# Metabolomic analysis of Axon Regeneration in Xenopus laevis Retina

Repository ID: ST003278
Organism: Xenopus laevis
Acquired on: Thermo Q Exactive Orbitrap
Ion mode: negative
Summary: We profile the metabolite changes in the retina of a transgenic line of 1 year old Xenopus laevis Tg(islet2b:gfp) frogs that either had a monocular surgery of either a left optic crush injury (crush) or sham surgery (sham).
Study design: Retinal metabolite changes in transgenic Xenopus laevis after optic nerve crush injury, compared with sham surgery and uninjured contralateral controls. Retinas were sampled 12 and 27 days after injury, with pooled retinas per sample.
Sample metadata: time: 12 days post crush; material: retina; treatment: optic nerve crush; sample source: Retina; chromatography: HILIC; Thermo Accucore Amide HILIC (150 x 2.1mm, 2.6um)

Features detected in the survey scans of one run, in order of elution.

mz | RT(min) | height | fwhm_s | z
381.1600 | 3.36 | 5.8e4 | 10 | -
804.5769 | 3.38 | 2.8e5 | 19 | 1
185.0215 | 3.38 | 1.9e5 | 13 | -
789.4471 | 3.38 | 1.3e5 | 14 | -
848.5450 | 3.38 | 1.2e5 | 25 | -
103.0024 | 3.38 | 7.1e4 | 8 | -
71.0125 | 3.40 | 3.5e5 | 43 | -
776.5453 | 3.40 | 2.9e5 | 16 | 1
156.0557 | 3.40 | 2.3e5 | 4 | -
824.5453 | 3.40 | 9.7e4 | 16 | 1
287.1514 | 3.40 | 8.1e4 | 38 | -
234.9873 | 3.41 | 2.5e5 | 14 | -
203.7985 | 3.41 | 9.6e4 | 21 | -
172.0910 | 3.43 | 3.8e5 | 24 | -
802.5609 | 3.43 | 1.5e5 | 19 | -
774.5289 | 3.43 | 8.7e4 | 7 | -
158.0813 | 3.43 | 6.4e4 | 5 | -
87.7162 | 3.45 | 1.5e5 | 26 | -
167.8358 | 3.45 | 1.5e5 | 10 | -
231.9314 | 3.45 | 1.3e5 | 6 | -
789.4284 | 3.45 | 1.2e5 | 15 | -
116.9273 | 3.45 | 1.0e5 | 22 | -
501.2818 | 3.47 | 2.7e5 | 25 | -
126.9347 | 3.47 | 1.8e5 | 69 | -
169.8327 | 3.47 | 1.2e5 | 7 | -
91.4903 | 3.47 | 9.9e4 | 30 | -
157.0097 | 3.47 | 7.5e4 | 19 | -
98.0234 | 3.48 | 9.8e4 | 14 | -
236.9843 | 3.48 | 9.7e4 | 22 | -
193.8149 | 3.50 | 4.1e5 | 13 | -
71.0125 | 3.50 | 2.7e5 | 24 | -
156.0557 | 3.50 | 2.4e5 | 8 | -
255.8220 | 3.52 | 3.0e5 | 7 | -
209.0562 | 3.52 | 1.8e5 | 10 | -
101.0231 | 3.52 | 1.3e5 | 94 | -
161.0711 | 3.52 | 9.3e4 | 47 | -
91.4910 | 3.52 | 9.0e4 | 9 | -
91.0177 | 3.55 | 3.8e5 | 5 | -
91.0715 | 3.55 | 1.2e5 | 12 | -
182.0217 | 3.55 | 8.2e4 | 5 | -
293.1759 | 3.57 | 1.7e5 | 28 | -
90.5178 | 3.57 | 8.5e4 | 19 | -
159.9784 | 3.57 | 5.1e4 | 5 | -
129.0294 | 3.59 | 8.2e4 | 19 | -
172.9932 | 3.59 | 6.5e4 | 6 | -
138.8591 | 3.60 | 4.3e5 | 13 | -
170.8700 | 3.60 | 3.8e5 | 4 | -
249.9416 | 3.60 | 3.5e5 | 4 | -
235.0834 | 3.60 | 3.4e5 | 13 | -
207.8362 | 3.60 | 3.2e5 | 5 | -
156.0557 | 3.60 | 3.0e5 | 9 | -
215.1378 | 3.60 | 3.0e5 | 14 | -
421.2267 | 3.60 | 3.0e5 | 13 | -
205.8391 | 3.60 | 2.8e5 | 4 | -
180.8988 | 3.60 | 2.4e5 | 5 | -
172.8670 | 3.60 | 2.4e5 | 4 | -
123.9009 | 3.60 | 2.1e5 | 9 | -
145.9407 | 3.60 | 1.9e5 | 8 | -
165.0002 | 3.60 | 1.7e5 | 5 | -
187.0968 | 3.60 | 1.7e5 | 28 | -
158.8458 | 3.60 | 1.4e5 | 5 | -
159.8685 | 3.60 | 1.3e5 | 14 | -
142.8956 | 3.60 | 1.3e5 | 12 | -
192.0506 | 3.60 | 1.3e5 | 105 | -
177.8647 | 3.60 | 1.2e5 | 4 | -
174.0876 | 3.60 | 1.1e5 | 37 | -
206.0123 | 3.60 | 1.1e5 | 12 | -
139.0009 | 3.60 | 1.0e5 | 8 | -
345.1834 | 3.60 | 1.0e5 | 5 | -
287.1515 | 3.60 | 1.0e5 | 8 | -
352.8537 | 3.60 | 1.0e5 | 4 | -
325.1844 | 3.60 | 9.9e4 | 12 | -
105.9592 | 3.60 | 9.7e4 | 4 | -
209.8333 | 3.60 | 8.8e4 | 9 | -
136.0333 | 3.60 | 8.8e4 | 7 | -
144.9422 | 3.60 | 7.6e4 | 9 | -
386.0745 | 3.60 | 6.9e4 | 8 | -
265.1480 | 3.60 | 6.4e4 | 6 | -
339.1813 | 3.60 | 6.3e4 | 4 | -
181.0359 | 3.62 | 4.1e5 | 10 | -
188.9324 | 3.62 | 4.0e5 | 6 | -
176.8165 | 3.62 | 3.8e5 | 13 | -
246.1246 | 3.62 | 3.5e5 | 48 | -
232.1088 | 3.62 | 2.7e5 | 62 | -
135.9699 | 3.62 | 2.1e5 | 15 | -
221.8001 | 3.62 | 1.8e5 | 8 | -
264.1353 | 3.62 | 1.2e5 | 23 | -
180.8115 | 3.62 | 1.1e5 | 7 | -
197.8891 | 3.62 | 1.1e5 | 6 | -
87.7191 | 3.62 | 1.1e5 | 25 | -
172.1095 | 3.62 | 1.0e5 | 14 | -
119.9927 | 3.62 | 1.0e5 | 14 | -
174.9552 | 3.62 | 1.0e5 | 7 | -
206.9439 | 3.62 | 9.3e4 | 9 | -
125.8981 | 3.62 | 7.3e4 | 10 | -
220.0996 | 3.62 | 6.3e4 | 14 | -
239.0770 | 3.62 | 5.3e4 | 19 | -
194.9236 | 3.64 | 1.4e5 | 9 | -
175.0603 | 3.64 | 8.5e4 | 16 | -
68.0373 | 3.64 | 7.8e4 | 15 | -
